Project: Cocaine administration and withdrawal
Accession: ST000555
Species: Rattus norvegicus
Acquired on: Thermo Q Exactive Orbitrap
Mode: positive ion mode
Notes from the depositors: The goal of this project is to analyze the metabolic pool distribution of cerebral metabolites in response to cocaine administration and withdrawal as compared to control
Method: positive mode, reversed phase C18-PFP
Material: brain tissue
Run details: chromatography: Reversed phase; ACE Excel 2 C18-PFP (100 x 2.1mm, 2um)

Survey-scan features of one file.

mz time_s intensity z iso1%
257.1 128 3.0e4 - -
374.9 129 6.9e4 - -
295.1 129 3.5e4 - -
279.9 129 3.0e4 - -
570.3 129 2.5e4 1 54
380.3 129 2.5e4 - -
388.2 129 2.4e4 - -
259.0 129 5.3e4 - -
423.4 129 4.2e4 - -
393.1 129 3.2e4 - -
252.2 129 2.9e4 - -
550.5 129 2.3e4 - -
180.2 130 9.5e4 - -
131.2 130 3.2e4 - -
402.3 130 2.6e4 - -
94.3 130 2.5e4 - -
263.9 130 2.4e4 - -
97.9 130 6.9e4 - -
129.2 130 4.0e4 - -
80.3 130 2.9e4 - -
202.1 130 6.6e4 - -
218.1 130 4.5e4 - -
219.1 130 3.4e4 - -
529.1 130 2.6e4 - -
246.1 130 2.1e4 - -
501.2 131 3.8e4 - -
499.2 131 3.4e4 - -
278.3 131 3.4e4 - -
809.2 131 2.9e4 - -
416.0 131 7.4e4 - -
204.2 131 3.7e4 - -
678.4 131 3.6e4 - -
348.1 131 2.2e4 - -
304.2 132 3.8e4 - -
652.1 132 2.4e4 1 67
377.8 132 4.1e4 - -
928.8 132 3.6e4 - -
654.9 132 3.3e4 - -
599.4 132 2.4e4 - -
301.3 132 5.9e4 - -
743.2 132 4.4e4 - -
300.2 132 4.1e4 - -
402.8 132 3.9e4 - -
193.3 132 3.6e4 - -
83.0 132 3.3e4 - -
371.0 132 3.0e4 - -
625.1 132 2.5e4 1 31
836.4 132 2.3e4 - -
435.9 133 6.6e4 1 22
270.0 133 4.6e4 - -
192.2 133 4.2e4 - -
417.1 133 3.3e4 - -
413.1 133 1.1e5 - -
743.7 133 4.3e4 1 23
250.2 133 3.8e4 - -
399.3 133 3.4e4 - -
340.2 133 2.5e4 - -
117.2 134 5.6e4 - -
397.9 134 3.4e4 - -
335.7 134 3.2e4 - -
338.7 134 2.8e4 - -
427.2 134 2.5e4 - -
430.9 134 9.2e4 1 33
264.8 134 6.7e4 1 22
223.2 134 5.5e4 - -
349.2 134 3.7e4 - -
373.0 134 3.5e4 - -
714.0 134 3.2e4 - -
870.9 134 3.1e4 - -
666.1 134 2.9e4 - -
407.1 134 2.6e4 - -
484.7 134 2.5e4 - -
318.1 134 2.2e4 - -
372.1 134 3.0e4 - -
298.2 134 2.6e4 - -
134.2 134 2.5e4 - -
239.2 135 5.7e4 - -
261.2 135 5.5e4 - -
350.2 135 3.3e4 - -
350.9 135 3.1e4 - -
553.3 135 6.8e4 1 27
164.1 135 6.1e4 - -
147.1 135 5.8e4 - -
509.2 135 3.2e4 - -
457.4 136 9.0e4 1 13
295.1 136 3.9e4 - -
442.0 136 2.6e4 - -
337.1 136 2.3e4 - -
494.9 137 5.5e4 - -
124.2 137 3.1e4 - -
596.5 137 2.1e4 - -
301.3 137 1.0e5 1 32
229.2 138 4.1e4 - -
856.0 138 2.2e4 - -
150.1 139 5.3e4 - -
764.3 139 3.6e4 - -
324.1 139 2.9e4 - -
499.8 139 2.8e4 - -
354.2 139 3.1e4 1 38
448.1 139 2.8e4 - -
247.2 139 2.3e4 - -
515.8 139 2.2e4 - -
525.0 139 5.8e4 - -
683.9 139 3.4e4 - -
300.3 140 7.6e4 - -
582.2 140 4.2e4 - -
177.0 140 3.3e4 - -
253.3 140 3.1e4 - -
233.3 140 2.9e4 - -
292.4 140 2.5e4 - -
363.2 140 3.7e4 - -
684.3 140 3.0e4 - -
260.1 140 2.3e4 - -
95.6 141 9.2e4 - -
222.1 141 4.8e4 - -
206.1 141 7.3e4 - -
221.1 141 3.0e4 - -
306.3 142 5.2e4 - -
356.0 142 3.3e4 - -
572.1 142 2.9e4 - -
243.0 142 2.9e4 - -
805.2 142 2.1e4 1 57
479.8 142 7.5e4 - -
226.0 142 5.6e4 - -
639.9 142 3.7e4 - -
639.2 142 2.8e4 - -
159.1 142 5.4e4 - -
295.2 142 4.8e4 - -
444.2 142 2.4e4 - -
172.1 143 6.2e4 - -
176.1 143 5.3e4 - -
488.0 143 4.7e4 - -
213.9 143 4.3e4 - -
137.2 143 4.7e4 - -
162.1 143 3.8e4 - -
155.1 143 3.6e4 - -
426.3 143 2.4e4 - -
175.1 143 2.4e4 - -
881.8 143 2.2e4 - -
144.3 144 3.2e4 - -
458.0 144 2.3e4 - -
146.2 144 8.3e4 - -
303.3 144 3.5e4 - -
607.3 145 2.6e4 - -
87.2 145 6.6e4 - -
493.2 145 3.3e4 - -
553.2 145 3.0e4 - -
663.6 145 2.9e4 - -
605.9 146 6.5e4 1 46
454.8 146 5.3e4 - -
119.1 146 4.1e4 - -
425.3 146 2.3e4 - -
626.1 146 9.0e4 1 24
262.1 146 7.2e4 - -
641.2 146 3.0e4 - -
769.2 146 2.7e4 1 26
813.9 147 9.5e4 1 10
267.1 147 6.8e4 1 24
631.6 147 5.6e4 1 31
732.1 147 4.9e4 - -
626.6 147 4.0e4 1 43
575.5 147 3.9e4 - -
572.9 147 3.5e4 1 29
697.6 147 3.1e4 - -
123.1 147 2.9e4 - -
451.8 147 2.9e4 - -
429.8 147 2.7e4 - -
278.3 147 2.4e4 - -
669.4 147 2.2e4 - -
757.8 147 7.3e4 - -
610.2 147 6.0e4 1 33
650.6 147 3.8e4 1 49
843.1 147 3.6e4 - -
173.0 147 3.5e4 - -
608.1 147 3.0e4 - -
946.7 147 2.9e4 - -
283.2 148 5.0e4 - -
305.3 148 4.5e4 - -
370.3 148 4.4e4 - -
113.2 148 2.9e4 - -
389.1 148 2.7e4 - -
537.6 148 5.7e4 1 29
794.4 148 5.0e4 1 65
477.2 149 8.7e4 1 21
314.1 149 8.0e4 - -
237.1 149 7.8e4 1 23
254.0 149 5.4e4 1 23
241.0 149 4.7e4 1 27
194.1 149 4.6e4 - -
104.3 149 3.3e4 - -
259.1 149 2.8e4 - -
425.8 149 2.7e4 - -
284.2 149 2.6e4 - -
95.1 149 4.4e4 - -
361.1 149 3.4e4 - -
160.2 149 3.0e4 - -
494.8 149 2.9e4 - -
576.8 149 2.6e4 - -
457.3 149 5.9e4 - -
761.3 149 4.8e4 - -
